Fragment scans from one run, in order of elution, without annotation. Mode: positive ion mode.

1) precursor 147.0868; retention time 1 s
abundant	131.061; 132.069
less abundant	119.059; 133.071
low abundance	61.930; 92.047; 104.047; 117.954

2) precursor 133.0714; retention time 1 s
abundant	70.953; 92.048; 93.049; 118.055; 131.064
less abundant	125.894; 130.071

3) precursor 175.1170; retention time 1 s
abundant	132.068
less abundant	119.061; 131.061; 133.073; 145.076
low abundance	59.039; 64.983; 75.006; 84.054; 92.051; 93.876; 98.974; 104.047; 105.049; 105.952; 120.066; 132.962; 133.000; 133.096; 142.961; 146.082; 158.964

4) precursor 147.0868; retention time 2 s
abundant	131.061; 132.069
less abundant	119.061; 133.072
low abundance	104.050

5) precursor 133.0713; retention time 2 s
abundant	133.075
less abundant	92.047; 118.053
low abundance	87.036; 93.051; 120.109; 121.052; 126.965; 131.055; 131.062

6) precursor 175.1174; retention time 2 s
abundant	132.069
less abundant	119.059; 131.060; 133.069; 145.076
low abundance	59.012; 62.010; 74.904; 97.913; 98.976; 104.049; 104.069; 106.139; 117.083; 120.061; 122.951; 132.961; 134.100; 150.975; 158.080; 159.095; 173.113

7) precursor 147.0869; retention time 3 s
abundant	131.061; 132.068
less abundant	119.059
low abundance	92.050; 104.051; 133.071

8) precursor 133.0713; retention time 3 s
abundant	92.049; 118.051; 131.056
less abundant	48.034; 93.049; 98.978; 106.069; 126.967; 131.075

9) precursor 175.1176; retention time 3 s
abundant	132.068
less abundant	131.062; 145.077
low abundance	51.925; 61.018; 62.030; 62.944; 98.976; 104.052; 107.846; 112.991; 113.954; 113.989; 119.059; 133.079; 134.089; 138.978; 143.070; 146.086; 146.947; 157.079; 159.086

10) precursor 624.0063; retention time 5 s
abundant	622.028
less abundant	540.006
low abundance	289.941; 393.975; 413.972; 455.987; 475.992; 477.987; 541.007; 558.018

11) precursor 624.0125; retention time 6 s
abundant	622.029
less abundant	540.005
low abundance	289.940; 331.955; 351.964; 393.968; 413.982; 415.974; 455.993; 457.986; 475.992; 477.989; 478.987; 558.015

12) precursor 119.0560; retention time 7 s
abundant	119.059
less abundant	92.045; 98.035
low abundance	57.006

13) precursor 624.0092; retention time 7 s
abundant	622.029
less abundant	540.007
low abundance	351.965; 393.969; 455.994; 475.993; 477.990; 558.016

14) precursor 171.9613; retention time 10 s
abundant	131.060; 132.069
less abundant	51.922; 88.947; 90.946; 95.084; 96.990; 117.079; 119.063; 125.014; 125.096; 132.957; 134.098; 134.940; 135.021; 141.060; 145.080; 146.083; 150.972; 159.946; 160.092; 160.109

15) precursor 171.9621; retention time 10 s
abundant	131.061; 131.963; 132.069; 145.081; 158.091
less abundant	47.934; 81.051; 96.933; 98.976; 101.898; 103.055; 110.953; 114.944; 117.974; 119.062; 131.085; 131.992; 134.139; 142.957; 153.030; 153.107; 161.956

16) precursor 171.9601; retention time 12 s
abundant	132.068
less abundant	114.953; 115.097; 116.924; 117.079; 131.063; 132.111; 132.962; 133.073; 141.084; 145.076; 150.976; 150.998; 155.863; 158.086
low abundance	75.032; 104.043; 119.054; 133.036; 134.935; 136.983; 146.086

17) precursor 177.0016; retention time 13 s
abundant	98.975; 132.069; 175.126
less abundant	116.986; 131.060; 133.072; 145.075
low abundance	61.007; 85.077; 90.116; 92.055; 101.009; 104.051; 105.043; 119.018; 119.056; 120.958; 143.016; 146.078; 149.115; 160.092; 174.976

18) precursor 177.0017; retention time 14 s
abundant	98.974; 131.061; 132.068; 175.125
less abundant	76.968; 92.051; 99.970; 101.004; 116.986; 119.060; 120.070; 126.922; 132.965; 133.074; 141.978; 145.073; 146.084; 150.981; 158.909; 159.095

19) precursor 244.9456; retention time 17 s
abundant	164.922
less abundant	81.058; 93.103; 98.971; 102.012; 119.019; 124.022; 127.979; 129.910; 142.037; 143.021; 145.917; 161.033; 166.957; 167.034; 178.954; 179.061; 182.929; 186.054; 238.887
low abundance	104.995; 106.964

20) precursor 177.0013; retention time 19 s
abundant	98.974; 131.062; 132.068; 175.126
less abundant	116.992; 146.079
low abundance	54.931; 68.084; 88.935; 98.942; 101.006; 104.043; 124.059; 132.996; 134.017; 134.944; 146.061; 146.993; 150.971; 154.958; 159.099; 161.034

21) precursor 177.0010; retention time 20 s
abundant	98.973; 131.061; 132.070; 175.124
less abundant	119.060; 133.072; 145.078; 146.084; 159.089; 159.093
low abundance	71.980; 77.040; 88.954; 114.954; 119.989; 123.960; 130.092; 140.959; 145.027; 147.094; 164.006; 174.839

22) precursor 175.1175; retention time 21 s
abundant	132.069
less abundant	98.976; 131.060; 133.070; 145.075
low abundance	72.042; 78.054; 92.044; 107.978; 108.034; 116.982; 118.142; 119.060; 126.126; 127.939; 132.988; 146.087; 156.957; 157.079; 158.088; 159.086; 171.099

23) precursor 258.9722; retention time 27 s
abundant	98.975; 158.996
less abundant	123.966; 125.994; 129.068; 130.089; 131.043; 131.950; 133.109; 135.076; 136.924; 141.121; 142.011; 142.044; 143.020; 155.057; 160.106; 167.016; 185.111; 188.987; 200.987; 224.993

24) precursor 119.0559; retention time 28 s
abundant	92.048
less abundant	80.975; 93.051; 102.030
low abundance	47.064; 53.895; 54.059; 59.954; 73.981; 80.023; 86.963; 106.108; 107.085; 109.955; 117.092

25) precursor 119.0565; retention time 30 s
abundant	119.060
less abundant	92.048
low abundance	47.944; 52.015; 68.035; 74.985; 76.102; 79.908; 80.016; 90.011; 90.058; 93.051; 102.031; 105.062

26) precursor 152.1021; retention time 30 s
abundant	134.098
less abundant	63.986; 91.055; 92.062; 98.973; 99.927; 105.069; 106.064; 108.067; 110.029; 117.059; 117.071; 121.011; 132.061; 132.083; 135.100; 135.991; 136.049; 136.088
low abundance	119.072; 137.080; 142.035

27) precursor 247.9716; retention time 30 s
abundant	119.060
less abundant	98.975; 132.958; 176.940; 208.956; 246.124
low abundance	108.034; 111.033; 120.022; 123.964; 132.020; 133.032; 144.033; 148.077; 158.000; 160.051; 166.947; 167.938; 178.062; 189.068; 206.976; 230.938

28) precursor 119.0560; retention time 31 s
abundant	92.047
less abundant	70.104; 85.937; 92.020; 93.051; 97.978; 97.999; 101.978; 102.034; 107.980; 110.061; 112.974

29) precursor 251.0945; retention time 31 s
abundant	119.059
less abundant	120.064; 172.990
low abundance	85.902; 87.912; 92.049; 102.032; 115.035; 118.052; 119.985; 137.056; 141.011; 152.986; 154.980; 158.090; 158.979; 162.991; 166.047; 167.917; 168.919; 194.908; 228.906

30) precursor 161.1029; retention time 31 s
abundant	131.060; 132.070; 145.077
less abundant	52.074; 92.056; 98.975; 103.001; 112.990; 116.984; 117.931; 119.061; 120.072; 130.995; 131.085; 132.963; 133.072; 137.022; 146.079; 151.030; 153.038
low abundance	124.989; 152.917

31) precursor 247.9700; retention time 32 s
abundant	119.059
less abundant	98.974; 149.941; 166.947; 208.956
low abundance	92.058; 100.113; 141.067; 144.972; 145.078; 148.936; 158.930; 168.943; 172.024; 176.943; 185.087; 191.024; 191.949; 205.053; 208.985; 212.956; 226.967

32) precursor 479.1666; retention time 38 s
abundant	138.055; 186.075
less abundant	96.045; 97.052; 126.054; 127.056; 144.064; 145.022; 168.069; 170.068; 181.006; 204.096; 206.094; 220.034; 244.087; 254.070; 258.099; 266.987; 271.111; 276.968; 277.113; 311.118

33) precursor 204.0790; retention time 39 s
abundant	145.077; 146.084
less abundant	97.066; 102.016; 102.093; 111.041; 119.064; 120.069; 131.967; 132.068; 133.076; 142.047; 143.062; 143.980; 145.006; 146.018; 150.071; 161.031; 163.016; 181.035; 192.875; 202.100

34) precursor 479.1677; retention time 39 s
abundant	138.054; 144.066
less abundant	96.043; 102.876; 109.027; 117.859; 139.058; 167.111; 168.068; 170.068; 185.025; 186.077; 204.089; 213.081; 217.003; 268.971; 275.903; 276.998; 282.041; 284.877; 311.135; 348.046

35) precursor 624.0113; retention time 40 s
abundant	622.028
less abundant	540.009
low abundance	351.962; 352.947; 393.976; 413.974; 415.977; 455.994; 475.994; 477.988; 541.002; 558.010

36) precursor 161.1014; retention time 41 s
abundant	132.069; 145.078
less abundant	98.970; 131.062; 144.073; 146.080; 148.063; 161.105
low abundance	75.991; 91.057; 98.984; 99.043; 102.964; 130.033; 132.099; 133.098; 133.962; 141.025; 142.999; 145.013; 149.083; 157.017

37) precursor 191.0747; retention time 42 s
abundant	131.060; 145.076; 173.072
less abundant	104.048; 119.061; 132.066
low abundance	92.052; 93.047; 101.024; 107.009; 128.064; 132.962; 134.058; 134.912; 146.081; 148.038; 149.093; 150.971; 162.090; 172.031; 174.074; 175.108

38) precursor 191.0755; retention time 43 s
abundant	131.061; 145.076; 173.072
less abundant	132.065
low abundance	104.049; 146.079; 174.075

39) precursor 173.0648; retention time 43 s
abundant	131.061; 132.068
less abundant	133.072; 145.075; 159.093
low abundance	95.090; 98.972; 105.053; 106.018; 111.999; 114.952; 119.061; 120.066; 125.087; 129.989; 142.958; 146.084; 149.010; 152.981; 153.026; 158.087; 160.117

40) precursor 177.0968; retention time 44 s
abundant	131.061; 132.068; 159.093
less abundant	119.059; 133.072; 145.076; 160.096; 175.124
low abundance	104.050; 118.053; 146.083; 158.085

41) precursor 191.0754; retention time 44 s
abundant	131.060; 145.077; 173.071
less abundant	132.066; 174.072
low abundance	56.969; 62.944; 68.978; 93.103; 104.050; 113.884; 117.079; 119.060; 120.065; 124.989; 132.965; 144.941; 146.081; 149.083; 159.097; 160.095; 189.139

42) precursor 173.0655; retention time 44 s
abundant	132.068
less abundant	119.059; 131.061; 145.080; 157.084; 158.080; 159.093
low abundance	92.052; 100.073; 102.000; 104.044; 107.091; 115.005; 130.986; 131.990; 132.949; 133.074; 146.084; 155.146; 156.962; 157.975; 168.916

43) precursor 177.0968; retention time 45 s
abundant	131.060; 132.068; 159.093
less abundant	98.974; 104.047; 119.060; 133.070; 145.074; 146.082; 157.076; 160.095; 175.125
low abundance	77.102; 92.049; 92.896; 117.052; 118.053; 132.138; 140.989; 144.066; 158.084; 162.093

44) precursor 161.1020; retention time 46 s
abundant	132.068
less abundant	119.076; 120.046; 122.014; 131.060; 133.072; 143.065; 145.074; 157.069
low abundance	91.048; 116.986; 121.050; 124.024; 133.967; 146.083; 152.984; 153.917

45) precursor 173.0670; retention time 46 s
abundant	132.069
less abundant	119.060; 131.059; 145.078
low abundance	80.989; 93.028; 104.048; 112.085; 115.103; 128.991; 129.095; 130.066; 131.825; 133.069; 139.001; 143.158; 145.931; 146.082; 149.047; 155.977; 159.084; 171.005

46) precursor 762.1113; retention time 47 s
abundant	141.114
less abundant	112.086; 142.115
low abundance	47.054; 56.028; 77.897; 97.060; 111.121; 114.103; 137.992; 138.835; 140.867; 141.055; 143.116; 143.131; 247.011; 406.977; 443.021; 540.013; 574.779; 706.782; 732.386

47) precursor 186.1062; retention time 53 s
abundant	100.079; 110.102; 119.074; 130.918; 132.072; 137.927; 140.982; 142.054; 143.001; 144.004; 145.006; 145.079; 150.976; 151.081; 152.009; 153.021; 162.998; 163.022; 168.111; 181.035; 183.026; 184.088

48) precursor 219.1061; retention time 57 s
abundant	98.973; 119.059
less abundant	87.032; 99.006; 103.051; 111.083; 112.948; 116.048; 116.984; 120.056; 131.066; 132.070; 132.967; 158.020; 159.032; 159.097; 162.045; 171.098; 185.077; 198.991; 204.149; 211.042

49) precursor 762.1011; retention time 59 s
abundant	141.114
less abundant	112.088; 142.117
low abundance	79.083; 84.118; 99.075; 108.885; 114.096; 122.118; 125.958; 140.815; 140.961; 143.130; 447.081; 622.040

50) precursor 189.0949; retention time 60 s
abundant	131.063; 132.066
less abundant	70.056; 80.084; 97.060; 98.045; 104.045; 108.073; 112.020; 119.063; 119.088; 120.063; 122.070; 128.076; 130.055; 133.075; 145.076; 149.103; 156.073; 170.084; 171.093; 172.111

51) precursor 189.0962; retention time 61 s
abundant	131.061; 132.068; 145.078
less abundant	104.050; 119.059; 133.075; 146.083; 147.091; 156.068; 159.092
low abundance	77.104; 119.972; 130.028; 132.954; 142.951; 146.109; 148.099; 150.971; 151.913; 169.075; 171.095; 174.117

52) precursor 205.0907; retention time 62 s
abundant	159.093; 187.088
less abundant	131.061; 132.069; 160.098
low abundance	53.053; 92.046; 96.995; 103.001; 104.050; 118.067; 129.019; 130.069; 133.074; 142.064; 149.103; 158.077; 161.092; 163.018; 163.980; 167.016; 188.090

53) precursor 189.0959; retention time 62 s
abundant	119.058; 131.060; 132.069; 145.077
less abundant	82.080; 91.065; 104.050; 111.042; 111.060; 112.959; 112.997; 118.058; 123.008; 132.955; 133.072; 137.039; 146.035; 146.084; 147.089; 159.092; 171.091; 172.094

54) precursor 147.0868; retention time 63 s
abundant	131.061; 132.069
less abundant	119.060; 133.072
low abundance	92.052; 104.051; 120.062

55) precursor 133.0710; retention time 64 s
abundant	75.942; 92.050; 96.995; 98.962; 118.056; 131.061
less abundant	63.027; 90.082; 93.057; 119.054

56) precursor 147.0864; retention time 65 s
abundant	131.061; 132.069
less abundant	119.061
low abundance	92.048; 104.047; 120.064; 133.071

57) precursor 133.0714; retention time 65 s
abundant	133.074
less abundant	92.048; 106.065; 118.057; 131.061
low abundance	77.042; 89.000; 93.049; 94.962; 97.002; 114.974; 116.053; 117.043; 119.046; 123.010

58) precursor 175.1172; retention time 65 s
abundant	132.069
less abundant	119.060; 131.062; 133.073; 145.076
low abundance	49.912; 51.941; 78.008; 98.977; 100.973; 112.043; 123.007; 130.121; 132.040; 133.019; 134.964; 141.020; 143.004; 146.085; 158.096; 159.032; 159.093

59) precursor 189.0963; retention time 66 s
abundant	119.061
less abundant	120.062; 131.060; 132.071
low abundance	46.030; 64.893; 92.044; 100.983; 109.844; 111.043; 115.108; 118.054; 120.860; 125.040; 130.966; 133.057; 133.076; 141.019; 145.076; 159.093; 161.109; 171.103

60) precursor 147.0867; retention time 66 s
abundant	131.061; 132.068
less abundant	119.061
low abundance	86.886; 92.045; 104.051; 120.064; 133.070; 134.080; 145.076

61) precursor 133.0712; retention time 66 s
abundant	73.928; 92.050; 131.061
less abundant	58.937; 93.053; 110.970; 112.048; 118.056; 123.845; 125.089; 125.889; 130.953

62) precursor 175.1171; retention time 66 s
abundant	131.062; 132.069
less abundant	98.977; 104.044; 119.060; 133.071; 145.075
low abundance	69.056; 72.071; 77.028; 87.931; 92.047; 115.007; 116.989; 120.083; 123.013; 127.007; 131.867; 133.098; 134.073; 142.080; 159.098

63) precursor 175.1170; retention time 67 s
abundant	131.061; 132.068
less abundant	98.973; 119.060; 133.072; 145.077
low abundance	66.021; 83.978; 85.913; 104.049; 114.997; 118.848; 120.066; 126.929; 128.962; 133.032; 142.954; 146.087; 152.986; 156.962; 159.104; 159.127

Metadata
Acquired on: impact
Material: sea spray aerosol
Extract: aerosol headspace collection
Method: injection 10 uL
Dataset: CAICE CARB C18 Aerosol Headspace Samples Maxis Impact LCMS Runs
